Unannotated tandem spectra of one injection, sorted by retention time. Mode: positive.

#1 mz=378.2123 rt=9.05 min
97.071; 24 / 99.085; 48 / 111.112; 17 / 113.089; 34
115.064; 23 / 123.101; 8 / 139.077; 8 / 141.162; 18
142.085; 10 / 155.169; 11 / 157.097; 38 / 231.134; 11
248.148; 20 / 318.263; 12 / 332.344; 15 / 343.234; 19
360.177; 100 / 361.155; 59

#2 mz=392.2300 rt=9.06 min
99.031; 31 / 109.131; 16 / 113.121; 27 / 115.122; 13
149.033; 25 / 150.087; 12 / 157.193; 17 / 195.216; 19
196.210; 11 / 279.229; 22 / 280.221; 30 / 332.191; 14
333.146; 12 / 341.225; 13 / 357.194; 32 / 374.345; 100
375.217; 95 / 384.243; 14

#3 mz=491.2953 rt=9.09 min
111.015; 8 / 113.125; 13 / 123.056; 16 / 141.177; 7
157.052; 14 / 239.267; 8 / 362.271; 35 / 404.227; 8
415.266; 6 / 429.458; 5 / 432.408; 22 / 434.402; 11
447.388; 11 / 457.042; 21 / 473.570; 45 / 474.439; 100
475.313; 87 / 483.800; 12

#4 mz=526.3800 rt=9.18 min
184.082; 30 / 185.063; 11 / 186.088; 5 / 506.525; 5
507.437; 61 / 508.419; 100

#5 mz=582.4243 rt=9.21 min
283.230; 22 / 523.302; 2 / 524.366; 63 / 526.371; 2
564.573; 7 / 565.436; 100

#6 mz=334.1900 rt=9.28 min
97.126; 37 / 99.086; 24 / 109.137; 20 / 111.148; 15
113.137; 41 / 115.156; 33 / 127.104; 11 / 131.120; 13
149.163; 12 / 155.150; 11 / 157.117; 14 / 169.207; 19
171.100; 30 / 229.198; 10 / 274.211; 20 / 288.265; 9
316.249; 69 / 317.209; 100

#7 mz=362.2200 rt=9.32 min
97.120; 15 / 99.073; 20 / 101.038; 8 / 111.126; 10
113.063; 16 / 115.116; 6 / 123.148; 13 / 141.087; 6
157.083; 13 / 215.189; 4 / 232.181; 8 / 285.169; 4
287.265; 4 / 295.264; 6 / 302.209; 4 / 327.186; 5
343.345; 5 / 345.182; 100

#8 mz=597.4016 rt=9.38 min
219.172; 100 / 524.240; 4 / 537.184; 2 / 578.757; 3
579.656; 15 / 580.441; 18

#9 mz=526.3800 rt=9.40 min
184.033; 14 / 185.057; 6 / 186.115; 4 / 283.217; 5
327.271; 2 / 436.478; 3 / 465.282; 10 / 466.239; 3
468.322; 2 / 491.251; 3 / 506.464; 4 / 507.395; 6
508.411; 100 / 509.368; 32

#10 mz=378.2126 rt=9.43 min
109.129; 9 / 115.047; 44 / 123.129; 18 / 131.148; 11
141.060; 15 / 142.136; 9 / 157.160; 27 / 159.122; 13
181.115; 8 / 231.107; 10 / 248.221; 29 / 251.137; 9
318.367; 19 / 320.235; 12 / 343.087; 21 / 350.422; 10
360.279; 94 / 361.290; 100

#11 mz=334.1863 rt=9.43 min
97.132; 35 / 99.108; 15 / 101.044; 49 / 109.133; 17
111.138; 20 / 113.110; 20 / 115.142; 26 / 123.128; 18
148.903; 26 / 157.098; 24 / 169.081; 33 / 171.093; 27
274.122; 20 / 290.294; 11 / 298.316; 12 / 299.277; 16
316.329; 100 / 317.156; 92

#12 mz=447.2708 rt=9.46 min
97.118; 10 / 99.048; 12 / 109.079; 13 / 113.114; 13
115.033; 15 / 123.018; 10 / 141.129; 16 / 157.035; 13
169.026; 20 / 289.064; 9 / 318.240; 33 / 371.188; 9
388.230; 9 / 413.315; 21 / 429.371; 18 / 430.427; 59
431.246; 100 / 432.082; 33

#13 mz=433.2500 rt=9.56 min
123.028; 4 / 275.275; 4 / 283.350; 4 / 319.147; 4
321.126; 5 / 329.267; 3 / 345.217; 10 / 373.217; 14
375.286; 8 / 387.380; 10 / 389.287; 5 / 391.394; 4
397.429; 11 / 398.263; 9 / 405.439; 6 / 414.474; 7
415.340; 100 / 416.249; 62

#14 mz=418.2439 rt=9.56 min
123.110; 7 / 127.165; 5 / 151.120; 5 / 263.307; 6
265.257; 5 / 275.155; 7 / 293.278; 5 / 319.218; 8
331.292; 12 / 359.280; 15 / 361.028; 13 / 363.239; 17
373.328; 9 / 375.334; 11 / 383.346; 11 / 384.200; 8
401.241; 100 / 402.231; 32

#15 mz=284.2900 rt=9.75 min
97.124; 3 / 114.102; 3 / 128.132; 3 / 137.155; 2
142.176; 2 / 150.131; 2 / 164.171; 3 / 170.147; 2
171.174; 3 / 192.194; 3 / 199.187; 4 / 213.218; 3
227.223; 3 / 247.273; 6 / 248.258; 57 / 249.256; 31
266.255; 100 / 267.248; 55

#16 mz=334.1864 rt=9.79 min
97.123; 33 / 99.071; 34 / 101.034; 36 / 109.146; 15
111.076; 19 / 113.111; 27 / 115.089; 20 / 123.145; 21
131.124; 14 / 149.177; 16 / 157.179; 14 / 169.154; 20
171.177; 22 / 204.178; 14 / 274.237; 14 / 299.194; 22
316.162; 99 / 317.148; 100

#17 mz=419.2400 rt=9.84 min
109.101; 3 / 136.931; 3 / 321.211; 14 / 335.831; 3
360.839; 100 / 401.337; 4

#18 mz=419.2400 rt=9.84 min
123.070; 8 / 235.136; 5 / 275.177; 7 / 293.211; 5
319.305; 6 / 321.300; 27 / 331.372; 8 / 359.282; 18
361.097; 18 / 363.219; 17 / 373.277; 8 / 375.150; 9
377.137; 5 / 383.266; 9 / 384.253; 9 / 391.377; 8
401.332; 100 / 402.342; 31

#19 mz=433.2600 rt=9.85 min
123.166; 4 / 165.165; 6 / 263.281; 3 / 283.284; 69
289.173; 3 / 319.291; 4 / 321.177; 6 / 333.326; 3
345.289; 7 / 361.291; 6 / 373.252; 9 / 375.334; 6
387.281; 9 / 389.396; 4 / 397.378; 11 / 398.350; 8
415.406; 100 / 416.353; 54

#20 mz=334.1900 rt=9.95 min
101.076; 30 / 111.085; 7 / 113.034; 11 / 115.107; 16
123.112; 8 / 149.178; 7 / 155.076; 8 / 157.153; 5
167.166; 16 / 169.165; 28 / 171.135; 18 / 187.028; 7
260.214; 8 / 274.300; 18 / 276.298; 7 / 299.292; 15
316.170; 37 / 317.183; 100

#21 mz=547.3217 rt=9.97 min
309.303; 6 / 321.221; 6 / 343.206; 6 / 417.279; 22
447.417; 7 / 459.389; 12 / 471.356; 10 / 485.329; 8
487.358; 28 / 488.407; 8 / 489.291; 11 / 501.429; 6
503.392; 7 / 511.496; 8 / 512.392; 9 / 528.727; 31
529.536; 100 / 530.401; 44

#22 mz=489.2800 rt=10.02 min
223.054; 5 / 318.947; 6 / 329.154; 6 / 335.301; 8
359.285; 9 / 373.249; 5 / 377.224; 6 / 401.154; 21
415.084; 6 / 429.254; 16 / 431.380; 16 / 445.345; 9
453.382; 12 / 454.259; 10 / 470.451; 11 / 471.420; 100
472.406; 44 / 480.868; 53

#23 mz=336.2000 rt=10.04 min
97.136; 10 / 99.097; 6 / 111.095; 10 / 113.087; 10
123.084; 11 / 137.073; 6 / 206.226; 7 / 222.263; 11
236.111; 7 / 248.187; 7 / 276.098; 21 / 278.181; 7
290.250; 8 / 292.349; 6 / 300.174; 7 / 301.176; 18
318.345; 100 / 319.271; 41

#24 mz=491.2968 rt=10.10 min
113.076; 13 / 115.068; 12 / 123.052; 11 / 139.167; 10
155.158; 10 / 157.109; 13 / 181.190; 10 / 248.129; 12
362.248; 44 / 432.335; 30 / 433.413; 9 / 434.350; 12
447.378; 16 / 457.334; 23 / 473.479; 46 / 474.421; 100
475.336; 79 / 483.766; 19

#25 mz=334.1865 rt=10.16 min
97.079; 29 / 99.044; 16 / 101.079; 31 / 109.145; 9
113.040; 18 / 115.139; 19 / 123.120; 22 / 157.053; 18
167.159; 15 / 169.200; 25 / 171.145; 29 / 215.216; 9
271.256; 8 / 274.274; 14 / 298.108; 12 / 299.141; 18
316.164; 68 / 317.170; 100

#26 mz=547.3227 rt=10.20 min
401.239; 6 / 417.245; 22 / 433.362; 7 / 447.136; 6
459.215; 13 / 473.351; 8 / 485.403; 6 / 487.303; 28
488.226; 7 / 489.292; 18 / 501.445; 7 / 503.278; 9
511.460; 9 / 512.315; 12 / 528.565; 29 / 529.410; 100
530.336; 45 / 538.498; 9

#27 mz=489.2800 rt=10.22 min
283.138; 6 / 317.127; 6 / 335.305; 7 / 359.243; 8
401.252; 18 / 413.269; 7 / 426.314; 6 / 429.321; 22
431.322; 11 / 443.399; 7 / 445.342; 19 / 446.283; 7
453.420; 11 / 454.471; 12 / 461.488; 6 / 471.404; 100
472.256; 55 / 480.881; 57

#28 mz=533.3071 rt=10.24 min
279.159; 6 / 403.360; 13 / 417.468; 5 / 431.314; 3
435.304; 3 / 445.332; 7 / 459.319; 4 / 471.410; 3
473.441; 27 / 474.393; 7 / 475.229; 14 / 487.377; 4
497.520; 25 / 498.374; 6 / 515.411; 100 / 516.370; 20
524.790; 15 / 525.403; 4

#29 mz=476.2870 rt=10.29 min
123.167; 4 / 307.286; 4 / 347.231; 9 / 363.287; 4
375.283; 4 / 377.206; 5 / 389.341; 6 / 415.361; 4
417.279; 13 / 419.369; 12 / 423.490; 5 / 431.508; 7
433.301; 6 / 441.356; 25 / 442.327; 6 / 458.441; 13
459.421; 100 / 460.352; 40

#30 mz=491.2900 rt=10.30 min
263.164; 6 / 319.201; 6 / 349.267; 6 / 361.284; 9
377.307; 6 / 389.321; 5 / 391.319; 5 / 403.229; 17
431.264; 26 / 433.207; 14 / 445.395; 12 / 447.330; 7
455.345; 18 / 456.324; 8 / 472.507; 11 / 473.369; 100
474.340; 30 / 482.557; 6

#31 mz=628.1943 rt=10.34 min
223.081; 40 / 241.116; 9 / 371.098; 68 / 383.368; 9
445.134; 26 / 497.235; 11 / 498.329; 14 / 539.365; 8
567.403; 9 / 568.357; 12 / 569.536; 9 / 570.474; 10
592.475; 15 / 593.239; 40 / 609.461; 19 / 610.520; 50
611.477; 100 / 619.932; 9

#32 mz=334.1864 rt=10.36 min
97.096; 41 / 99.035; 23 / 101.116; 28 / 111.067; 16
113.142; 24 / 115.127; 21 / 149.081; 18 / 157.147; 32
165.208; 11 / 167.157; 18 / 169.016; 23 / 171.115; 42
203.062; 10 / 204.204; 11 / 215.230; 18 / 288.299; 12
316.211; 59 / 317.156; 100

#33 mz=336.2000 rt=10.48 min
94.890; 27 / 97.065; 45 / 101.060; 37 / 123.080; 50
125.035; 32 / 162.996; 27 / 180.122; 39 / 204.139; 50
222.145; 42 / 246.795; 34 / 282.963; 34 / 318.209; 100
318.243; 34

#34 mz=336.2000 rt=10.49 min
95.134; 5 / 101.109; 5 / 115.149; 16 / 123.134; 7
124.105; 6 / 157.144; 6 / 164.203; 5 / 213.077; 5
222.274; 7 / 273.285; 6 / 276.296; 15 / 277.204; 9
285.081; 5 / 290.237; 11 / 300.273; 9 / 301.324; 7
318.211; 100 / 319.174; 49

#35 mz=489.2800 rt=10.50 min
205.153; 9 / 223.143; 12 / 359.363; 9 / 401.047; 46
427.316; 10 / 428.504; 18 / 429.364; 28 / 431.262; 17
433.265; 10 / 445.417; 24 / 453.073; 12 / 455.267; 11
456.459; 29 / 457.329; 18 / 470.566; 31 / 471.367; 100
472.254; 41 / 480.876; 44

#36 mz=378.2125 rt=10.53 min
97.132; 35 / 99.091; 34 / 109.119; 15 / 111.125; 34
113.087; 50 / 115.133; 50 / 123.143; 29 / 137.104; 13
157.142; 36 / 171.174; 10 / 231.135; 11 / 248.197; 44
290.175; 10 / 318.211; 35 / 342.391; 14 / 343.343; 26
360.256; 100 / 361.270; 66

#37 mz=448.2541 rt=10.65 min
97.087; 13 / 99.033; 20 / 113.101; 11 / 114.994; 15
123.130; 13 / 141.174; 20 / 157.061; 14 / 169.115; 26
204.177; 11 / 290.181; 18 / 318.238; 30 / 388.216; 11
390.216; 10 / 403.182; 13 / 413.213; 26 / 429.238; 19
430.366; 68 / 431.215; 100

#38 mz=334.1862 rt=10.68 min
97.136; 18 / 99.072; 8 / 101.019; 11 / 111.069; 10
113.066; 10 / 115.121; 11 / 123.140; 6 / 149.096; 13
155.131; 6 / 157.180; 14 / 167.155; 7 / 169.119; 15
171.066; 16 / 214.990; 8 / 274.225; 8 / 299.309; 14
316.210; 38 / 317.167; 100

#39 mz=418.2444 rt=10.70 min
123.157; 8 / 271.167; 5 / 275.131; 7 / 307.324; 5
317.349; 6 / 319.307; 8 / 321.254; 5 / 331.255; 9
345.263; 5 / 359.297; 15 / 361.199; 8 / 363.181; 20
373.380; 10 / 375.297; 6 / 383.311; 11 / 384.331; 9
401.288; 100 / 402.332; 26

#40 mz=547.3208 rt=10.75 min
303.116; 7 / 359.327; 6 / 401.138; 5 / 417.294; 19
449.191; 6 / 459.326; 14 / 473.214; 6 / 487.282; 20
488.488; 6 / 489.286; 11 / 501.447; 6 / 510.419; 5
511.427; 12 / 512.256; 15 / 528.581; 46 / 529.459; 100
530.330; 35 / 536.303; 5

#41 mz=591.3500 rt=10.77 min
403.152; 8 / 419.255; 7 / 433.238; 6 / 461.248; 21
477.322; 6 / 491.329; 5 / 503.383; 16 / 515.313; 6
517.357; 7 / 531.300; 22 / 533.322; 22 / 547.319; 8
555.597; 11 / 556.357; 6 / 561.364; 5 / 573.346; 100
574.396; 44 / 582.523; 6

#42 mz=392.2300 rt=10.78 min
95.085; 17 / 97.065; 44 / 99.044; 44 / 100.106; 10
101.059; 13 / 109.064; 17 / 113.060; 51 / 115.075; 29
124.116; 12 / 149.024; 100 / 150.027; 43 / 173.020; 12
192.780; 13 / 267.844; 11 / 267.860; 11 / 335.708; 14
336.071; 14 / 374.313; 16

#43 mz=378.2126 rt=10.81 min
97.063; 48 / 99.011; 72 / 101.068; 34 / 109.070; 18
111.120; 22 / 112.991; 36 / 115.149; 41 / 122.990; 41
141.090; 33 / 142.074; 22 / 157.082; 49 / 248.139; 47
318.078; 32 / 320.361; 13 / 341.961; 12 / 343.241; 25
360.283; 100 / 361.165; 76

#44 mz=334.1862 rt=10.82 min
97.044; 44 / 99.126; 17 / 109.110; 8 / 111.070; 16
113.090; 15 / 115.131; 18 / 123.161; 12 / 141.086; 13
149.092; 10 / 167.115; 15 / 169.149; 13 / 171.097; 19
204.219; 9 / 215.167; 10 / 257.115; 7 / 274.180; 9
316.246; 58 / 317.174; 100

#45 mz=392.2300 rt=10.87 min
97.065; 24 / 97.912; 10 / 97.976; 9 / 99.044; 27
102.011; 9 / 113.059; 26 / 149.023; 100 / 150.027; 41
213.960; 13 / 220.961; 12 / 293.082; 10 / 297.030; 11
312.918; 10 / 374.281; 14

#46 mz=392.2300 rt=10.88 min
97.124; 15 / 99.134; 22 / 113.103; 30 / 115.125; 16
149.033; 50 / 150.094; 19 / 157.162; 23 / 169.148; 13
262.120; 14 / 279.199; 15 / 280.293; 30 / 332.202; 25
346.386; 13 / 356.375; 14 / 357.216; 31 / 373.366; 14
374.384; 100 / 375.275; 87

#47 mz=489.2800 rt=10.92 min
123.123; 8 / 283.151; 10 / 317.247; 6 / 359.216; 8
377.214; 12 / 387.193; 7 / 401.084; 14 / 415.188; 13
429.233; 16 / 431.348; 13 / 443.508; 8 / 444.968; 12
453.338; 8 / 454.385; 10 / 470.506; 18 / 471.346; 100
472.281; 58 / 480.786; 53

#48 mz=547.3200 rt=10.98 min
267.140; 4 / 361.169; 5 / 401.138; 4 / 415.247; 6
417.238; 18 / 426.263; 5 / 459.327; 10 / 485.379; 5
487.277; 23 / 489.339; 17 / 501.538; 6 / 503.298; 10
511.394; 7 / 512.361; 9 / 528.568; 42 / 529.471; 100
530.340; 37 / 538.383; 4

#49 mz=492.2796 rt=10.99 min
111.118; 12 / 113.011; 13 / 123.101; 16 / 131.111; 7
141.086; 7 / 157.165; 15 / 362.328; 28 / 404.314; 7
431.407; 8 / 432.258; 33 / 446.524; 6 / 447.377; 9
456.422; 8 / 457.358; 17 / 473.521; 27 / 474.437; 100
475.275; 68 / 483.986; 7

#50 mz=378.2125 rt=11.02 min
99.053; 64 / 101.056; 40 / 113.123; 44 / 123.154; 55
155.031; 17 / 157.093; 60 / 191.234; 18 / 222.182; 13
231.171; 16 / 248.252; 63 / 295.318; 15 / 316.226; 13
318.267; 26 / 320.340; 13 / 332.248; 23 / 343.173; 28
360.359; 100 / 361.200; 89

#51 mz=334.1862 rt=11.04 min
99.071; 17 / 101.093; 23 / 109.138; 12 / 115.045; 16
123.146; 11 / 149.080; 17 / 157.154; 14 / 167.135; 16
169.155; 31 / 171.060; 19 / 215.237; 13 / 271.251; 11
274.146; 19 / 299.268; 17 / 306.272; 13 / 315.325; 11
316.281; 58 / 317.183; 100

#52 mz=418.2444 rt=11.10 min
123.021; 5 / 195.137; 9 / 275.089; 8 / 289.212; 5
293.301; 8 / 305.195; 8 / 313.362; 5 / 321.314; 7
331.305; 9 / 359.301; 17 / 361.183; 10 / 363.302; 21
373.330; 12 / 377.221; 5 / 383.428; 14 / 384.197; 9
401.260; 100 / 402.342; 26

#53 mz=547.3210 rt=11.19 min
359.425; 4 / 415.377; 4 / 417.297; 19 / 433.255; 6
447.403; 5 / 459.413; 9 / 471.309; 5 / 485.210; 5
487.343; 16 / 489.134; 15 / 501.436; 7 / 511.498; 12
512.418; 11 / 515.344; 5 / 528.703; 34 / 529.524; 100
530.377; 43 / 538.782; 4

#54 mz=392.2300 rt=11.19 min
91.090; 15 / 93.126; 45 / 97.116; 12 / 99.125; 19
113.122; 27 / 114.144; 27 / 123.154; 12 / 149.052; 86
150.102; 30 / 167.094; 18 / 262.204; 14 / 279.204; 33
280.216; 69 / 332.060; 27 / 356.160; 12 / 357.259; 27
374.459; 91 / 375.279; 100

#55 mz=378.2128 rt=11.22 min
95.127; 14 / 97.082; 26 / 98.965; 59 / 101.131; 22
111.064; 29 / 113.098; 33 / 115.075; 46 / 123.040; 24
131.057; 12 / 155.083; 11 / 157.093; 43 / 248.149; 39
290.263; 13 / 318.236; 19 / 342.274; 14 / 343.163; 19
360.245; 100 / 361.224; 64

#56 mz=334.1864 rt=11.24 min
95.048; 14 / 97.129; 30 / 101.085; 53 / 109.139; 20
113.068; 25 / 115.082; 34 / 123.128; 23 / 149.075; 25
157.053; 16 / 167.106; 23 / 169.198; 25 / 171.167; 36
215.223; 13 / 298.298; 18 / 299.119; 20 / 306.247; 13
316.256; 87 / 317.115; 100

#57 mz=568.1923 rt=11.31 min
309.220; 6 / 335.144; 5 / 371.112; 34 / 393.438; 6
435.175; 7 / 437.359; 6 / 438.246; 6 / 507.338; 10
508.258; 8 / 509.346; 7 / 510.246; 8 / 519.130; 100
524.347; 6 / 533.292; 13 / 549.398; 24 / 550.427; 43
551.428; 93 / 559.300; 6

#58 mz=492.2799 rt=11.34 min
111.130; 10 / 113.092; 12 / 123.159; 24 / 141.111; 13
157.018; 12 / 248.195; 10 / 362.165; 29 / 403.346; 9
404.164; 11 / 415.306; 7 / 429.317; 11 / 432.392; 23
434.324; 9 / 456.334; 13 / 457.286; 23 / 473.564; 25
474.439; 100 / 475.237; 73

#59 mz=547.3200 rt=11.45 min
341.196; 7 / 415.327; 6 / 417.240; 21 / 433.210; 6
459.321; 13 / 471.322; 6 / 473.325; 8 / 485.423; 9
487.160; 27 / 488.406; 5 / 489.341; 16 / 501.233; 7
503.458; 10 / 511.427; 9 / 512.344; 10 / 528.644; 34
529.474; 100 / 530.359; 24

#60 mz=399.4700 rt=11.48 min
98.984; 5 / 101.096; 9 / 123.042; 9 / 137.057; 3
143.011; 12 / 181.084; 5 / 183.063; 7 / 195.100; 3
199.073; 100 / 209.079; 4 / 267.120; 8 / 269.137; 3
283.116; 3 / 296.295; 4 / 299.162; 33 / 311.145; 4
353.317; 3 / 381.316; 5

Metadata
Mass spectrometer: LTQ Velos ETD
Run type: pooled QC
Method: LC-MS/MS lipidomics, positive mode
Title: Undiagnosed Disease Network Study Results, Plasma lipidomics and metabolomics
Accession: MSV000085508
